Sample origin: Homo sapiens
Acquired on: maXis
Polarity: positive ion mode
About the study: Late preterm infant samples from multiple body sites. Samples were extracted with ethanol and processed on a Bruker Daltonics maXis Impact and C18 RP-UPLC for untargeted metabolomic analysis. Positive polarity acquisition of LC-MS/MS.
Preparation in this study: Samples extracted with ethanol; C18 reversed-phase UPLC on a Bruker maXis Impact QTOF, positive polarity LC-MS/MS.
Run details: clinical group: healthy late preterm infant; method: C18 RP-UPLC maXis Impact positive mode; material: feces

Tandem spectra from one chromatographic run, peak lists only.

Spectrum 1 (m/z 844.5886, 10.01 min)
# mass/charge	RA
117.0926	5
175.1327	4
186.1230	5
389.2551	5
447.2968	6
505.3340	4
563.3812	4
621.4236	5
679.4677	6
844.5916	100

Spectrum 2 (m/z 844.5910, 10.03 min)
# mass/charge	RA
117.0921	5
233.1743	3
389.2531	5
447.2953	5
505.3388	6
563.3805	5
621.4180	6
679.4619	5
737.5048	4
844.5902	100

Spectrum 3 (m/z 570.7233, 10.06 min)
# mass/charge	RA
174.0777	5
203.0948	9
232.1157	9
249.0667	7
265.2560	7
365.1427	6
481.2282	6
505.3358	5
563.3812	7
570.7219	100

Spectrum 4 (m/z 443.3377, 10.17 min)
# mass/charge	RA
179.0644	5
259.0342	5
333.1059	5
389.1753	6
443.3376	100

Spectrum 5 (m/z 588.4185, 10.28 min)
# mass/charge	RA
174.0738	86
203.0961	100
232.1126	35
247.2432	43
249.0646	63
262.1379	36
380.2516	44
447.2955	46
505.3363	70
558.0178	42

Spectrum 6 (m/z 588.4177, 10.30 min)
# mass/charge	RA
117.0927	57
203.0950	57
209.0326	58
232.1186	67
247.2414	60
249.0633	66
265.2536	56
311.2986	61
389.2568	60
447.2971	100

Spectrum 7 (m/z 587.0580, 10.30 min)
# mass/charge	RA
174.0745	100
203.0966	69
232.1141	65
249.0646	50
261.1383	49
409.2685	43
447.2951	56
505.3382	64
558.0229	47
563.3782	47

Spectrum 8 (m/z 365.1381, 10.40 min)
# mass/charge	RA
243.1055	5
365.1377	100

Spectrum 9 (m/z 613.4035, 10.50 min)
# mass/charge	RA
174.0731	42
203.0944	15
247.0503	19
249.0622	22
505.3389	23
563.3809	14
609.7570	32
610.0839	100
610.4206	47
610.7536	27

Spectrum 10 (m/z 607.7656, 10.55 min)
# mass/charge	RA
117.0920	81
174.0748	86
175.1350	49
232.1165	100
233.1121	65
438.2871	57
438.7911	52
447.3030	75
505.3444	75
563.3778	68

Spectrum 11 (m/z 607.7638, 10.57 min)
# mass/charge	RA
99.0813	46
117.0921	56
174.0737	100
203.0972	49
204.0982	49
232.1156	58
313.1988	46
409.7717	43
563.3785	56
605.4254	46

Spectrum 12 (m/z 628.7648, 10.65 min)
# mass/charge	RA
117.0916	6
174.0735	8
203.0915	8
389.2500	7
447.2973	10
467.3128	7
505.3374	6
563.3793	9
621.4214	8
628.7628	100

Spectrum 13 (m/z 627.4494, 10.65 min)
# mass/charge	RA
117.0914	23
174.0721	19
203.0926	18
232.1154	18
389.2517	16
447.2947	23
505.3372	25
563.3813	16
621.4228	23
624.0354	100

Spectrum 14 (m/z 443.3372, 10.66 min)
# mass/charge	RA
117.9596	4
259.0318	5
315.1002	8
389.1721	9
441.3229	6
443.3362	100

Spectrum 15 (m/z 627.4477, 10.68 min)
# mass/charge	RA
117.0926	28
389.2506	29
409.2675	24
438.2914	27
447.2928	34
467.3110	26
505.3356	26
563.3826	24
621.4210	32
624.0358	100

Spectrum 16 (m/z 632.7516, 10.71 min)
# mass/charge	RA
174.0726	12
249.0613	9
307.1075	8
505.3389	7
621.4238	8
629.1005	53
629.4333	100
629.7676	57
630.0998	16
630.4313	7

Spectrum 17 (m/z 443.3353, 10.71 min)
# mass/charge	RA
179.0674	10
259.0336	4
315.1013	4
389.1664	6
443.3367	100

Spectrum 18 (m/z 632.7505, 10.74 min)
# mass/charge	RA
174.0755	16
209.0324	10
232.1163	11
249.0630	10
621.4229	9
629.0998	64
629.4349	100
629.7706	68
630.1093	19
630.4357	9

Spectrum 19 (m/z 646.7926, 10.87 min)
# mass/charge	RA
117.0913	18
215.1464	18
313.1979	24
337.1043	100
389.2536	28
447.2981	27
467.3137	34
505.3378	29
563.3819	45
621.4178	29

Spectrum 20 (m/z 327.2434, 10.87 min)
# mass/charge	RA
116.9717	38
210.8826	28
228.8967	39
233.9002	100
235.8987	47
238.8795	61
251.9129	47
256.8905	35
261.8950	48
263.8934	32

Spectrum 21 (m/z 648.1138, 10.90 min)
# mass/charge	RA
261.1386	6
337.1064	29
338.1082	7
389.2546	9
409.2690	6
447.2947	12
467.3132	7
505.3355	9
563.3804	9
648.1123	100

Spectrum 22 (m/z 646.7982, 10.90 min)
# mass/charge	RA
117.0905	84
337.1068	100
380.2493	64
389.2533	66
409.2662	75
438.2921	53
447.2967	87
505.3386	62
563.3851	54
621.4218	67

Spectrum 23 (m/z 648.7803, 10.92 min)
# mass/charge	RA
117.0903	13
175.1345	10
337.1065	32
389.2509	12
447.2942	16
467.3107	10
505.3377	13
563.3807	11
621.4222	15
648.7804	100

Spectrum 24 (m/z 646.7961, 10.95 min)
# mass/charge	RA
117.0907	70
175.1339	69
337.1058	94
389.2531	100
409.2698	56
447.2931	100
467.3101	63
505.3383	92
563.3768	77
621.4214	84

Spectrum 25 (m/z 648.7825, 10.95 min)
# mass/charge	RA
117.0921	11
337.1066	29
389.2522	12
409.2696	13
438.2908	12
447.2938	17
505.3359	13
563.3808	11
621.4231	15
648.7805	100

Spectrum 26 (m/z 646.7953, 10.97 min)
# mass/charge	RA
117.0915	62
175.1330	40
337.1043	73
389.2519	60
438.2926	57
447.2953	100
496.3311	37
505.3398	61
563.3784	56
621.4196	61

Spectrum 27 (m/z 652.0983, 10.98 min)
# mass/charge	RA
174.0720	11
307.1066	8
337.1058	52
338.1083	11
648.1113	9
648.4480	94
648.7818	100
649.1154	54
649.4527	15
649.7748	7

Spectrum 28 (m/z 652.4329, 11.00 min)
# mass/charge	RA
174.0753	16
203.0929	14
232.1130	11
337.1065	100
338.1090	16
621.4174	14
648.4469	14
648.7814	62
649.1147	90
649.4515	37

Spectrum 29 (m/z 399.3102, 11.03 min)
# mass/charge	RA
396.4189	13
397.4233	5
399.3102	100

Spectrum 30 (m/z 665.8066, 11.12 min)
# mass/charge	RA
117.0919	77
157.1059	60
380.2447	56
389.2479	76
438.2912	50
447.2934	56
496.3307	44
505.3372	62
563.3839	45
621.4235	100

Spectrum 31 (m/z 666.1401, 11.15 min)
# mass/charge	RA
117.0921	59
175.1331	67
186.1260	83
380.2491	87
389.2526	77
438.2894	69
447.2933	98
467.3115	55
505.3408	100
563.3768	77

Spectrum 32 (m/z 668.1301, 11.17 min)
# mass/charge	RA
117.0915	9
389.2502	11
409.2700	11
438.2879	11
447.2942	17
467.3116	11
505.3342	14
563.3809	13
621.4203	13
668.1301	100

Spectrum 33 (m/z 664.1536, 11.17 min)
# mass/charge	RA
117.0907	64
389.2530	65
409.2698	69
438.2917	64
438.7914	64
447.2926	75
467.3134	99
496.3338	57
505.3404	100
621.4233	65

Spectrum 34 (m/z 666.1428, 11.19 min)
# mass/charge	RA
117.0916	54
175.1345	55
389.2523	67
409.2676	59
438.2870	56
447.2962	100
496.3355	42
505.3375	67
563.3774	49
621.4241	70

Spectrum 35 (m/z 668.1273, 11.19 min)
# mass/charge	RA
389.2507	14
409.2696	15
438.2912	17
447.2939	14
467.3105	11
496.3337	12
505.3364	15
563.3795	14
621.4221	15
668.1295	100

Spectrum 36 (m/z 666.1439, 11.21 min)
# mass/charge	RA
117.0919	62
380.2493	44
389.2514	54
409.2675	61
438.2889	47
447.2952	100
496.3314	57
505.3360	71
563.3785	60
621.4227	63

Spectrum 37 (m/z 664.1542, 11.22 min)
# mass/charge	RA
117.0917	49
380.2481	56
389.2549	53
409.2693	51
438.2908	49
447.2922	100
467.3086	44
505.3367	64
563.3800	56
621.4206	75

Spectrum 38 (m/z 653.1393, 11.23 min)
# mass/charge	RA
108.0864	15
115.0764	11
117.0903	21
175.1335	18
233.1752	10
337.1055	100
338.1124	19
447.2970	10
505.3350	11
621.4210	8

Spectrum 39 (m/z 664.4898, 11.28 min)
# mass/charge	RA
117.0921	62
380.2475	67
389.2514	91
409.2676	56
438.2894	59
447.2922	100
467.3127	51
505.3402	85
563.3788	61
621.4194	62

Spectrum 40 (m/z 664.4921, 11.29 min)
# mass/charge	RA
117.0913	82
175.1338	61
380.2471	45
389.2534	85
409.2677	71
447.2934	100
467.3107	70
505.3369	93
563.3818	69
621.4237	81

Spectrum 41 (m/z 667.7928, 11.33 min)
# mass/charge	RA
380.2475	7
389.2519	9
409.2706	8
438.2889	9
447.2949	9
467.3122	7
505.3402	8
563.3780	10
621.4190	9
667.7934	100

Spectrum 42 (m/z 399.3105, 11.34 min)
# mass/charge	RA
115.9630	11
116.9748	6
117.9570	5
133.9768	4
248.0740	4
264.0984	5
352.6768	8
353.1846	5
399.3106	100

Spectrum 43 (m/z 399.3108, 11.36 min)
# mass/charge	RA
115.9639	6
133.9773	4
147.1178	4
248.0710	4
352.6809	12
353.1855	3
397.2888	5
399.3111	100

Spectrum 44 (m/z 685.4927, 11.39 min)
# mass/charge	RA
117.0910	75
175.1329	81
409.2704	48
438.2938	57
447.2925	84
467.3112	87
496.3319	56
505.3340	79
563.3749	61
621.4215	100

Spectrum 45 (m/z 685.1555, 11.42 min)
# mass/charge	RA
117.0910	75
175.1334	70
380.2475	98
409.2695	91
447.2933	74
467.3105	87
496.3361	78
505.3334	96
621.4217	67
679.4614	100

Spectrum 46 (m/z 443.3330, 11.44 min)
# mass/charge	RA
117.9609	4
179.0682	7
259.0368	9
289.1204	5
315.1009	8
333.1061	7
389.1705	13
441.3272	5
443.3363	100

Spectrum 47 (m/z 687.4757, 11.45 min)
# mass/charge	RA
389.2518	13
409.2671	10
438.2912	13
447.2949	10
496.3300	13
505.3377	11
563.3799	9
621.4292	10
679.4700	14
687.4764	100

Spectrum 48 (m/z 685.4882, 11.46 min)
# mass/charge	RA
117.0915	68
389.2511	86
409.2723	83
438.2908	83
447.2965	100
467.3140	60
505.3364	69
563.3785	72
621.4207	74
679.4668	85

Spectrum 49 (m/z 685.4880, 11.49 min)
# mass/charge	RA
117.0915	67
175.1325	57
389.2531	76
409.2682	61
438.2882	60
447.2917	75
505.3348	78
563.3781	65
621.4194	88
679.4611	100

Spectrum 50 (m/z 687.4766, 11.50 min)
# mass/charge	RA
380.2477	12
389.2515	12
409.2676	16
438.2892	14
447.2940	17
467.3100	13
505.3363	13
621.4238	13
679.4652	12
687.4754	100

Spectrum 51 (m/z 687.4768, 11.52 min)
# mass/charge	RA
380.2464	11
409.2699	17
438.2921	17
447.2918	18
467.3105	14
496.3332	12
505.3352	14
621.4230	13
679.4643	16
687.4761	100

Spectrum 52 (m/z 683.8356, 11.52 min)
# mass/charge	RA
117.0909	67
175.1338	68
389.2524	74
409.2701	83
438.2942	86
447.2935	100
467.3144	74
505.3374	73
621.4200	85
679.4645	82

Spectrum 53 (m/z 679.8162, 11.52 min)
# mass/charge	RA
117.0920	28
175.1329	29
337.1041	44
365.1371	100
380.2491	22
389.2522	26
438.2900	23
447.2945	46
505.3372	24
621.4190	26

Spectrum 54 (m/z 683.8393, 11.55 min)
# mass/charge	RA
117.0909	67
175.1331	70
389.2529	82
409.2696	75
438.2897	100
447.2957	98
467.3114	70
505.3391	87
621.4185	85
679.4606	85

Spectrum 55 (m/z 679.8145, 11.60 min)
# mass/charge	RA
117.0909	27
175.1340	22
337.1060	38
365.1366	100
366.1410	41
409.2701	32
438.2899	22
447.2984	29
467.3121	25
505.3329	29

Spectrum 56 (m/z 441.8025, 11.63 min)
# mass/charge	RA
115.9653	80
259.0360	49
315.0976	61
389.1703	100

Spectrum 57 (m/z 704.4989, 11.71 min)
# mass/charge	RA
117.0931	15
175.1334	18
365.1355	100
366.1354	19
380.2472	16
409.2754	20
438.2871	22
447.2963	22
621.4213	16
679.4622	16

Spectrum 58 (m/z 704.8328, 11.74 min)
# mass/charge	RA
117.0909	24
365.1375	100
366.1405	20
409.2661	33
447.2909	37
467.3105	23
496.3328	27
505.3379	31
621.4214	20
679.4648	20

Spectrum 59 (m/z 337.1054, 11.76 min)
# mass/charge	RA
133.9722	5
335.1838	8
337.1065	100

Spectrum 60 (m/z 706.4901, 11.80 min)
# mass/charge	RA
365.1376	19
380.2493	8
389.2527	7
409.2700	10
438.2907	8
447.2935	7
467.3074	10
496.3333	7
621.4200	7
706.4888	100

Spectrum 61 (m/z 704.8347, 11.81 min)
# mass/charge	RA
117.0919	56
365.1362	100
389.2498	46
409.2661	48
438.2919	44
447.2911	57
467.3099	44
505.3364	46
563.3791	50
679.4623	56

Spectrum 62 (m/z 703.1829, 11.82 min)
# mass/charge	RA
117.0917	74
365.1379	88
389.2495	72
409.2711	77
438.2908	91
447.2926	82
467.3112	100
496.3282	84
505.3343	86
621.4191	89

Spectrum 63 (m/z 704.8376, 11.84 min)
# mass/charge	RA
365.1384	100
389.2520	49
409.2709	43
438.2887	54
447.2951	80
467.3109	51
496.3328	42
505.3351	59
563.3792	46
679.4620	58

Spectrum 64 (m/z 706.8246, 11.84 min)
# mass/charge	RA
365.1379	17
389.2506	9
447.2942	12
467.3123	9
496.3324	9
505.3353	11
563.3799	9
621.4201	9
679.4635	9
706.8219	100

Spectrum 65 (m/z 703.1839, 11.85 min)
# mass/charge	RA
117.0915	72
365.1368	71
389.2544	62
409.2690	73
438.2900	100
447.2923	83
496.3334	55
505.3347	85
563.3830	60
679.4661	74

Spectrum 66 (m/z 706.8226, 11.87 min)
# mass/charge	RA
365.1363	18
389.2527	12
409.2697	12
438.2915	12
447.2938	11
467.3113	10
496.3320	10
505.3359	9
621.4215	10
706.8232	100

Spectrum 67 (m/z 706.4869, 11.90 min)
# mass/charge	RA
365.1377	9
380.2469	7
409.2677	8
438.2907	8
447.2973	10
467.3104	6
563.3784	6
621.4233	6
679.4603	7
706.4858	100

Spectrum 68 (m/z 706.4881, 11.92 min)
# mass/charge	RA
365.1366	11
389.2516	7
409.2662	7
438.2894	6
447.2948	7
467.3095	8
496.3320	6
621.4196	6
679.4624	7
706.4879	100

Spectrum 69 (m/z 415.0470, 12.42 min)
# mass/charge	RA
105.0334	34
149.0597	100
150.0624	8
150.9834	15
168.9961	6
195.0118	8
212.9845	12
239.0007	24
283.0260	29
284.0275	7

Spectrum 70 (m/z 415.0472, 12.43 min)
# mass/charge	RA
105.0336	34
149.0600	100
150.0629	13
150.9837	14
195.0093	9
212.9833	10
220.9885	4
238.9985	18
265.0164	6
283.0259	22
